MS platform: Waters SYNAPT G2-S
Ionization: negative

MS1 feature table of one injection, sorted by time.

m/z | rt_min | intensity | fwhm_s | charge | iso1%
452.958 | 5.66 | 2.1e3 | 20 | 1 | 21
415.189 | 5.66 | 1.3e3 | 9 | 1 | 22
445.080 | 5.66 | 1.1e3 | 7 | - | -
370.965 | 5.66 | 9.0e2 | 17 | - | -
299.186 | 5.66 | 9.0e2 | 8 | - | -
689.008 | 5.66 | 4.0e2 | 14 | - | -
547.016 | 5.66 | 3.8e2 | 15 | - | -
347.173 | 5.66 | 3.5e2 | 7 | - | -
364.180 | 5.66 | 3.4e2 | 8 | - | -
307.168 | 5.66 | 3.4e2 | 7 | - | -
449.110 | 5.68 | 3.6e3 | 5 | 1 | 12
354.990 | 5.68 | 2.8e3 | 21 | 1 | 22
166.087 | 5.68 | 1.2e3 | 5 | - | -
405.073 | 5.68 | 7.7e2 | 16 | - | -
547.077 | 5.68 | 6.6e2 | 5 | - | -
255.057 | 5.68 | 5.0e2 | 9 | - | -
273.078 | 5.68 | 4.7e2 | 10 | - | -
471.089 | 5.68 | 3.2e2 | 6 | - | -
221.080 | 5.71 | 4.8e3 | 5 | - | -
285.040 | 5.71 | 3.7e3 | 6 | 1 | 19
373.130 | 5.71 | 2.7e3 | 5 | - | -
557.135 | 5.71 | 2.5e3 | 20 | 1 | 35
401.146 | 5.71 | 2.1e3 | 5 | - | -
475.090 | 5.71 | 1.1e3 | 6 | - | -
376.144 | 5.71 | 9.1e2 | 11 | 1 | 34
621.113 | 5.71 | 8.6e2 | 26 | - | -
332.119 | 5.71 | 3.7e2 | 10 | - | -
307.133 | 5.71 | 3.5e2 | 5 | - | -
352.178 | 5.71 | 3.3e2 | 12 | - | -
463.126 | 5.72 | 5.2e3 | 3 | 1 | 25
358.134 | 5.72 | 3.8e3 | 10 | 1 | 31
285.135 | 5.72 | 3.5e3 | 5 | - | -
371.081 | 5.72 | 1.7e3 | 5 | - | -
241.145 | 5.72 | 1.6e3 | 3 | - | -
385.151 | 5.72 | 9.3e2 | 6 | 1 | 37
269.140 | 5.72 | 8.9e2 | 6 | - | -
389.213 | 5.72 | 8.0e2 | 3 | - | -
468.952 | 5.72 | 7.0e2 | 13 | - | -
297.172 | 5.72 | 6.7e2 | 9 | - | -
306.996 | 5.72 | 6.4e2 | 18 | - | -
230.140 | 5.72 | 4.6e2 | 3 | - | -
308.149 | 5.72 | 3.9e2 | 4 | - | -
579.116 | 5.72 | 3.9e2 | 21 | - | -
343.213 | 5.72 | 3.3e2 | 6 | - | -
283.025 | 5.72 | 3.3e2 | 7 | - | -
371.135 | 5.74 | 2.4e3 | 7 | 1 | 20
473.110 | 5.74 | 1.6e3 | 4 | - | -
197.118 | 5.74 | 1.2e3 | 5 | - | -
266.100 | 5.74 | 1.1e3 | 4 | - | -
298.040 | 5.74 | 8.0e2 | 4 | - | -
328.073 | 5.74 | 7.8e2 | 5 | - | -
251.128 | 5.74 | 6.7e2 | 7 | - | -
227.038 | 5.74 | 4.2e2 | 16 | - | -
388.169 | 5.76 | 2.6e3 | 7 | - | -
318.064 | 5.76 | 1.5e3 | 7 | - | -
401.183 | 5.76 | 1.2e3 | 4 | - | -
407.009 | 5.76 | 1.0e3 | 19 | 1 | 33
361.224 | 5.76 | 7.4e2 | 4 | - | -
455.157 | 5.76 | 4.5e2 | 9 | - | -
287.059 | 5.76 | 3.4e2 | 17 | - | -
241.051 | 5.76 | 3.3e2 | 15 | - | -
439.165 | 5.78 | 4.3e3 | 4 | - | -
429.214 | 5.78 | 4.0e3 | 5 | 1 | 26
443.193 | 5.78 | 2.7e3 | 4 | 1 | 21
370.985 | 5.78 | 1.5e3 | 17 | 1 | 22
222.077 | 5.78 | 1.5e3 | 3 | - | -
243.124 | 5.78 | 6.4e2 | 6 | - | -
389.184 | 5.78 | 6.4e2 | 11 | - | -
245.012 | 5.78 | 5.4e2 | 28 | - | -
493.134 | 5.78 | 3.4e2 | 9 | - | -
179.055 | 5.78 | 3.3e2 | 6 | - | -
359.172 | 5.79 | 4.6e3 | 4 | 1 | 31
287.186 | 5.79 | 4.5e3 | 4 | 1 | 21
363.166 | 5.79 | 3.5e3 | 4 | - | -
373.151 | 5.79 | 2.4e3 | 4 | - | -
193.035 | 5.79 | 8.0e2 | 8 | - | -
554.107 | 5.79 | 7.7e2 | 23 | - | -
219.106 | 5.79 | 7.3e2 | 4 | - | -
285.171 | 5.79 | 6.9e2 | 4 | - | -
379.013 | 5.79 | 6.8e2 | 11 | - | -
393.159 | 5.79 | 5.7e2 | 7 | - | -
479.121 | 5.79 | 5.4e2 | 6 | - | -
544.050 | 5.79 | 4.1e2 | 27 | - | -
451.163 | 5.79 | 3.6e2 | 12 | - | -
565.026 | 5.79 | 3.4e2 | 11 | - | -
163.040 | 5.79 | 3.4e2 | 20 | - | -
271.155 | 5.81 | 1.8e3 | 9 | 1 | 20
255.161 | 5.81 | 1.1e3 | 4 | - | -
225.150 | 5.81 | 8.9e2 | 6 | - | -
266.140 | 5.81 | 8.2e2 | 14 | - | -
301.147 | 5.81 | 7.9e2 | 12 | - | -
361.189 | 5.81 | 7.7e2 | 7 | - | -
174.956 | 5.81 | 7.2e2 | 48 | - | -
423.171 | 5.81 | 4.7e2 | 6 | - | -
203.083 | 5.81 | 4.2e2 | 21 | - | -
391.198 | 5.83 | 5.8e3 | 4 | 1 | 23
459.235 | 5.83 | 5.4e3 | 4 | 1 | 21
432.226 | 5.83 | 4.5e3 | 5 | 1 | 21
345.156 | 5.83 | 2.5e3 | 8 | - | -
429.177 | 5.83 | 2.0e3 | 7 | - | -
525.157 | 5.83 | 1.4e3 | 8 | - | -
399.202 | 5.83 | 6.9e2 | 4 | - | -
292.122 | 5.83 | 6.1e2 | 10 | - | -
511.149 | 5.83 | 4.7e2 | 4 | - | -
223.061 | 5.83 | 4.2e2 | 5 | - | -
409.150 | 5.83 | 3.8e2 | 18 | - | -
350.167 | 5.83 | 3.4e2 | 12 | - | -
431.229 | 5.84 | 2.9e3 | 8 | - | -
491.120 | 5.84 | 2.9e3 | 5 | - | -
269.176 | 5.84 | 1.8e3 | 6 | - | -
367.177 | 5.84 | 1.3e3 | 11 | 1 | 24
401.145 | 5.84 | 1.1e3 | 5 | - | -
273.171 | 5.84 | 1.1e3 | 11 | - | -
539.180 | 5.84 | 9.0e2 | 5 | - | -
477.052 | 5.84 | 6.9e2 | 5 | - | -
517.198 | 5.84 | 6.9e2 | 5 | - | -
257.047 | 5.84 | 6.9e2 | 16 | - | -
365.028 | 5.84 | 4.8e2 | 8 | - | -
374.163 | 5.84 | 4.1e2 | 7 | - | -
441.181 | 5.86 | 4.4e3 | 5 | 1 | 25
563.273 | 5.86 | 4.2e3 | 4 | 1 | 33
157.123 | 5.86 | 3.8e3 | 5 | - | -
477.141 | 5.86 | 3.2e3 | 5 | - | -
321.063 | 5.86 | 3.1e3 | 5 | - | -
239.069 | 5.86 | 2.7e3 | 5 | - | -
463.164 | 5.86 | 2.5e3 | 5 | 1 | 15
447.198 | 5.86 | 2.3e3 | 4 | - | -
301.038 | 5.86 | 1.8e3 | 7 | - | -
456.145 | 5.86 | 1.8e3 | 7 | - | -
183.102 | 5.86 | 1.4e3 | 12 | - | -
411.204 | 5.86 | 1.4e3 | 5 | - | -
291.146 | 5.86 | 1.4e3 | 4 | - | -
503.084 | 5.86 | 1.3e3 | 5 | - | -
285.066 | 5.86 | 1.2e3 | 9 | - | -
284.035 | 5.86 | 1.1e3 | 6 | - | -
181.054 | 5.86 | 7.0e2 | 15 | - | -
496.227 | 5.86 | 6.5e2 | 5 | - | -
365.166 | 5.86 | 6.3e2 | 7 | - | -
213.113 | 5.86 | 5.4e2 | 8 | - | -
201.472 | 5.86 | 4.5e2 | 9 | - | -
303.054 | 5.86 | 3.7e2 | 16 | - | -
801.337 | 5.89 | 4.6e3 | 6 | 1 | 41
303.145 | 5.89 | 2.8e3 | 7 | - | -
332.154 | 5.89 | 2.6e3 | 9 | - | -
283.061 | 5.89 | 2.5e3 | 5 | - | -
385.188 | 5.89 | 1.9e3 | 6 | - | -
553.104 | 5.89 | 1.9e3 | 25 | - | -
725.352 | 5.89 | 1.8e3 | 5 | - | -
417.214 | 5.89 | 1.3e3 | 12 | 1 | 29
343.044 | 5.89 | 1.3e3 | 6 | - | -
475.089 | 5.89 | 1.2e3 | 5 | - | -
486.181 | 5.89 | 1.0e3 | 6 | - | -
418.210 | 5.89 | 8.5e2 | 6 | - | -
381.158 | 5.89 | 8.4e2 | 7 | - | -
413.219 | 5.89 | 8.1e2 | 6 | - | -
427.198 | 5.89 | 7.8e2 | 10 | - | -
162.022 | 5.89 | 6.2e2 | 8 | - | -
407.140 | 5.89 | 5.8e2 | 10 | - | -
673.359 | 5.89 | 5.2e2 | 5 | - | -
302.107 | 5.89 | 5.0e2 | 11 | - | -
277.109 | 5.89 | 4.8e2 | 7 | - | -
353.000 | 5.89 | 4.2e2 | 9 | - | -
379.177 | 5.89 | 4.0e2 | 28 | - | -
365.161 | 5.89 | 3.2e2 | 12 | - | -
449.110 | 5.91 | 5.0e3 | 5 | - | -
287.187 | 5.91 | 3.7e3 | 6 | - | -
404.175 | 5.91 | 2.5e3 | 11 | 1 | 28
413.182 | 5.91 | 2.3e3 | 6 | - | -
403.197 | 5.91 | 2.0e3 | 5 | - | -
268.156 | 5.91 | 1.8e3 | 6 | - | -
349.166 | 5.91 | 1.6e3 | 16 | - | -
273.077 | 5.91 | 1.4e3 | 5 | - | -
333.156 | 5.91 | 1.3e3 | 6 | - | -
387.130 | 5.91 | 1.2e3 | 5 | - | -
291.088 | 5.91 | 6.6e2 | 6 | - | -
167.107 | 5.91 | 5.3e2 | 7 | - | -
283.118 | 5.91 | 4.0e2 | 13 | - | -
377.182 | 5.91 | 3.9e2 | 9 | - | -
389.182 | 5.92 | 3.7e3 | 3 | - | -
223.109 | 5.92 | 3.6e3 | 3 | - | -
445.245 | 5.92 | 3.6e3 | 4 | 1 | 20
284.150 | 5.92 | 3.0e3 | 7 | - | -
433.208 | 5.92 | 2.5e3 | 5 | 1 | 23
363.202 | 5.92 | 2.1e3 | 4 | - | -
227.128 | 5.92 | 1.9e3 | 6 | - | -
427.161 | 5.92 | 1.8e3 | 3 | - | -
318.139 | 5.92 | 1.6e3 | 6 | - | -
185.118 | 5.92 | 1.6e3 | 7 | - | -
455.192 | 5.92 | 1.1e3 | 4 | 1 | 31
397.186 | 5.92 | 1.1e3 | 4 | - | -
342.113 | 5.92 | 1.1e3 | 4 | - | -
265.145 | 5.92 | 9.4e2 | 4 | - | -
337.003 | 5.92 | 9.3e2 | 6 | - | -
392.173 | 5.92 | 8.8e2 | 4 | - | -
797.160 | 5.92 | 7.8e2 | 11 | 1 | 55
395.044 | 5.92 | 7.7e2 | 15 | - | -
297.138 | 5.92 | 6.7e2 | 10 | - | -
325.129 | 5.92 | 5.8e2 | 12 | - | -
547.017 | 5.92 | 5.8e2 | 11 | - | -
405.213 | 5.92 | 5.4e2 | 10 | - | -
477.178 | 5.92 | 4.1e2 | 6 | - | -
525.236 | 5.92 | 3.9e2 | 6 | - | -
320.151 | 5.94 | 4.6e3 | 3 | - | -
563.272 | 5.94 | 3.8e3 | 3 | - | -
387.166 | 5.94 | 2.6e3 | 5 | - | -
345.156 | 5.94 | 2.0e3 | 5 | - | -
390.193 | 5.94 | 1.5e3 | 6 | - | -
543.046 | 5.94 | 1.4e3 | 27 | - | -
508.223 | 5.94 | 1.2e3 | 4 | - | -
440.191 | 5.94 | 8.9e2 | 3 | - | -
281.103 | 5.94 | 8.8e2 | 8 | - | -
305.016 | 5.94 | 7.3e2 | 10 | - | -
253.144 | 5.94 | 6.8e2 | 11 | - | -
555.046 | 5.94 | 6.3e2 | 13 | - | -
389.209 | 5.94 | 5.9e2 | 8 | - | -
225.113 | 5.94 | 5.8e2 | 12 | - | -
510.239 | 5.94 | 5.6e2 | 9 | - | -
355.140 | 5.94 | 4.6e2 | 14 | - | -
406.191 | 5.94 | 4.1e2 | 9 | - | -
323.024 | 5.94 | 3.4e2 | 11 | - | -
303.218 | 5.96 | 3.7e3 | 4 | - | -
113.024 | 5.96 | 3.3e3 | 4 | - | -
453.177 | 5.96 | 1.9e3 | 6 | - | -
425.183 | 5.96 | 1.1e3 | 10 | - | -
379.086 | 5.96 | 7.6e2 | 7 | - | -
308.152 | 5.96 | 6.5e2 | 3 | - | -
493.137 | 5.96 | 4.9e2 | 7 | - | -
356.155 | 5.96 | 4.1e2 | 7 | - | -
334.169 | 5.96 | 4.0e2 | 6 | - | -
147.045 | 5.96 | 3.4e2 | 7 | - | -
481.163 | 5.98 | 4.5e3 | 4 | - | -
198.113 | 5.98 | 4.0e3 | 6 | - | -
285.080 | 5.98 | 3.2e3 | 10 | 1 | 25
267.123 | 5.98 | 3.1e3 | 4 | - | -
299.056 | 5.98 | 3.0e3 | 4 | - | -
359.136 | 5.98 | 1.8e3 | 6 | - | -
378.160 | 5.98 | 1.8e3 | 9 | - | -
240.124 | 5.98 | 1.7e3 | 4 | - | -
321.092 | 5.98 | 1.6e3 | 10 | - | -
522.238 | 5.98 | 7.3e2 | 5 | - | -
555.121 | 5.98 | 4.6e2 | 7 | - | -
423.078 | 5.98 | 4.4e2 | 8 | - | -
201.022 | 5.98 | 3.7e2 | 13 | - | -
247.100 | 5.98 | 3.4e2 | 22 | - | -
315.181 | 5.98 | 3.2e2 | 26 | - | -
281.140 | 5.99 | 3.7e3 | 10 | - | -
155.107 | 5.99 | 2.7e3 | 4 | - | -
403.162 | 5.99 | 2.6e3 | 4 | - | -
332.118 | 5.99 | 2.3e3 | 5 | 1 | 18
285.171 | 5.99 | 1.5e3 | 5 | - | -
401.183 | 5.99 | 1.1e3 | 5 | - | -
509.168 | 5.99 | 1.0e3 | 3 | - | -
137.097 | 5.99 | 8.7e2 | 4 | - | -
313.166 | 5.99 | 7.1e2 | 12 | - | -
380.993 | 5.99 | 5.4e2 | 9 | - | -
330.138 | 5.99 | 5.4e2 | 17 | - | -
443.229 | 5.99 | 5.3e2 | 11 | - | -
386.164 | 5.99 | 4.9e2 | 12 | - | -
573.133 | 5.99 | 3.4e2 | 6 | - | -
373.150 | 5.99 | 3.4e2 | 7 | - | -
525.036 | 6.01 | 5.3e3 | 27 | 1 | 31
364.181 | 6.01 | 4.8e3 | 4 | 1 | 18
358.134 | 6.01 | 4.0e3 | 5 | - | -
388.180 | 6.01 | 3.8e3 | 4 | - | -
415.197 | 6.01 | 2.1e3 | 4 | - | -
250.112 | 6.01 | 1.8e3 | 7 | - | -
351.018 | 6.01 | 1.7e3 | 7 | - | -
463.161 | 6.01 | 1.3e3 | 4 | - | -
199.098 | 6.01 | 1.1e3 | 7 | - | -
461.110 | 6.01 | 1.0e3 | 3 | - | -
267.161 | 6.01 | 1.0e3 | 4 | - | -
288.128 | 6.01 | 9.4e2 | 7 | - | -
291.092 | 6.01 | 8.1e2 | 5 | - | -
197.996 | 6.01 | 7.5e2 | 4 | - | -
295.155 | 6.01 | 5.2e2 | 9 | - | -
559.114 | 6.01 | 5.0e2 | 7 | - | -
219.138 | 6.01 | 5.0e2 | 6 | - | -
321.137 | 6.01 | 4.7e2 | 9 | - | -
199.994 | 6.01 | 4.4e2 | 4 | - | -
275.096 | 6.01 | 4.1e2 | 7 | - | -
409.188 | 6.03 | 3.7e3 | 5 | - | -
346.134 | 6.03 | 2.5e3 | 5 | - | -
463.125 | 6.03 | 2.4e3 | 5 | 1 | 28
263.005 | 6.03 | 2.0e3 | 7 | - | -
364.998 | 6.03 | 1.7e3 | 8 | - | -
275.006 | 6.03 | 1.6e3 | 11 | - | -
269.140 | 6.03 | 1.5e3 | 10 | - | -
229.018 | 6.03 | 1.4e3 | 6 | - | -
200.129 | 6.03 | 1.4e3 | 7 | - | -
397.097 | 6.03 | 1.2e3 | 5 | - | -
541.031 | 6.03 | 1.2e3 | 26 | - | -
341.125 | 6.03 | 1.1e3 | 8 | - | -
342.138 | 6.03 | 1.1e3 | 4 | - | -
230.140 | 6.03 | 9.9e2 | 4 | - | -
367.050 | 6.03 | 9.3e2 | 7 | - | -
164.072 | 6.03 | 7.8e2 | 14 | - | -
154.006 | 6.03 | 7.7e2 | 4 | - | -
271.061 | 6.03 | 7.2e2 | 8 | - | -
367.013 | 6.03 | 6.8e2 | 12 | - | -
180.912 | 6.03 | 6.8e2 | 4 | - | -
343.213 | 6.03 | 5.6e2 | 12 | - | -
319.049 | 6.03 | 4.8e2 | 3 | - | -
538.231 | 6.03 | 3.4e2 | 4 | - | -
431.229 | 6.04 | 2.8e3 | 4 | - | -
411.202 | 6.04 | 2.5e3 | 4 | - | -
495.225 | 6.04 | 2.2e3 | 5 | - | -
346.170 | 6.04 | 1.2e3 | 6 | - | -
270.171 | 6.04 | 8.2e2 | 12 | - | -
373.224 | 6.07 | 4.8e3 | 5 | - | -
385.187 | 6.07 | 3.7e3 | 4 | - | -
419.229 | 6.07 | 3.0e3 | 5 | - | -
475.088 | 6.07 | 2.3e3 | 5 | - | -
375.202 | 6.07 | 1.3e3 | 5 | - | -
254.140 | 6.09 | 2.1e3 | 6 | - | -
507.152 | 6.09 | 1.8e3 | 10 | - | -
434.938 | 6.09 | 1.6e3 | 4 | - | -
256.155 | 6.09 | 1.3e3 | 4 | - | -
434.966 | 6.09 | 9.5e2 | 6 | - | -
684.605 | 6.09 | 7.8e2 | 7 | - | -
434.870 | 6.09 | 7.7e2 | 4 | - | -
441.025 | 6.09 | 7.4e2 | 10 | - | -
441.120 | 6.09 | 5.2e2 | 13 | - | -
438.813 | 6.11 | 1.9e3 | 6 | - | -
241.145 | 6.11 | 1.5e3 | 5 | - | -
435.077 | 6.11 | 9.2e2 | 9 | - | -
688.683 | 6.11 | 7.7e2 | 6 | 1 | 56
684.742 | 6.11 | 6.7e2 | 4 | - | -
435.229 | 6.11 | 6.0e2 | 7 | - | -
689.146 | 6.11 | 5.3e2 | 5 | - | -
438.049 | 6.12 | 1.8e3 | 6 | 3 | 48
437.933 | 6.12 | 1.4e3 | 6 | - | -
909.770 | 6.12 | 1.4e3 | 5 | - | -
438.865 | 6.12 | 1.4e3 | 6 | - | -
690.139 | 6.12 | 1.3e3 | 6 | - | -
438.748 | 6.12 | 1.3e3 | 6 | 2 | 58
435.007 | 6.12 | 1.2e3 | 5 | - | -
437.815 | 6.12 | 1.2e3 | 5 | - | -
690.214 | 6.12 | 1.1e3 | 6 | - | -
437.755 | 6.12 | 1.0e3 | 5 | - | -
438.562 | 6.12 | 9.6e2 | 5 | - | -
438.995 | 6.12 | 9.0e2 | 7 | - | -
909.672 | 6.12 | 8.1e2 | 5 | - | -
688.754 | 6.12 | 7.8e2 | 6 | - | -
690.387 | 6.12 | 7.3e2 | 7 | - | -
690.192 | 6.12 | 7.1e2 | 5 | - | -
445.176 | 6.12 | 6.9e2 | 10 | - | -
438.701 | 6.12 | 6.8e2 | 6 | - | -
445.155 | 6.12 | 6.7e2 | 8 | - | -
910.054 | 6.12 | 6.1e2 | 5 | - | -
909.398 | 6.12 | 5.9e2 | 7 | 2 | 100
440.936 | 6.12 | 5.5e2 | 5 | - | -
909.697 | 6.12 | 5.4e2 | 7 | - | -
438.445 | 6.12 | 5.3e2 | 4 | - | -
439.084 | 6.14 | 1.8e3 | 5 | - | -
439.058 | 6.14 | 1.6e3 | 4 | - | -
438.795 | 6.14 | 1.5e3 | 5 | - | -
438.033 | 6.14 | 1.3e3 | 6 | - | -
437.832 | 6.14 | 1.3e3 | 5 | 2 | 45
438.954 | 6.14 | 1.2e3 | 5 | - | -
439.099 | 6.14 | 1.2e3 | 7 | 3 | 82
909.640 | 6.14 | 1.1e3 | 5 | - | -
438.073 | 6.14 | 1.1e3 | 5 | - | -
438.856 | 6.14 | 1.1e3 | 6 | 3 | 70
437.971 | 6.14 | 1.0e3 | 6 | - | -
439.229 | 6.14 | 1.0e3 | 5 | - | -
908.761 | 6.14 | 8.4e2 | 6 | - | -
689.903 | 6.14 | 7.0e2 | 7 | - | -
909.517 | 6.14 | 6.5e2 | 5 | - | -
688.629 | 6.14 | 5.9e2 | 7 | 3 | 106
688.713 | 6.14 | 5.2e2 | 7 | - | -
909.798 | 6.14 | 5.2e2 | 7 | - | -
698.532 | 6.14 | 4.6e2 | 5 | - | -
688.699 | 6.14 | 4.3e2 | 9 | - | -
439.159 | 6.16 | 1.5e3 | 4 | - | -
439.011 | 6.16 | 1.4e3 | 4 | - | -
438.878 | 6.16 | 1.4e3 | 5 | 3 | 99
437.861 | 6.16 | 1.2e3 | 6 | - | -
438.842 | 6.16 | 9.6e2 | 7 | 3 | 94
439.243 | 6.16 | 8.7e2 | 7 | - | -
439.042 | 6.16 | 8.3e2 | 8 | - | -
445.235 | 6.16 | 8.2e2 | 5 | - | -
437.766 | 6.16 | 7.1e2 | 4 | - | -
690.613 | 6.16 | 6.5e2 | 6 | - | -
908.837 | 6.16 | 5.6e2 | 6 | 2 | 166
689.019 | 6.16 | 5.6e2 | 5 | - | -
909.598 | 6.16 | 5.5e2 | 5 | - | -
444.041 | 6.16 | 5.2e2 | 6 | - | -
437.621 | 6.16 | 4.7e2 | 5 | - | -
438.017 | 6.18 | 7.8e2 | 6 | - | -
439.264 | 6.18 | 7.0e2 | 6 | - | -
348.149 | 6.19 | 1.5e3 | 6 | - | -
698.310 | 6.19 | 9.2e2 | 8 | 2 | 65
909.146 | 6.19 | 7.3e2 | 7 | - | -
381.159 | 6.21 | 3.4e3 | 6 | - | -
268.156 | 6.21 | 4.9e2 | 15 | - | -
169.123 | 6.23 | 3.6e3 | 4 | - | -
213.113 | 6.23 | 3.2e3 | 4 | - | -
201.113 | 6.23 | 2.4e3 | 4 | - | -
489.105 | 6.23 | 1.5e3 | 14 | - | -
263.006 | 6.23 | 1.5e3 | 9 | - | -
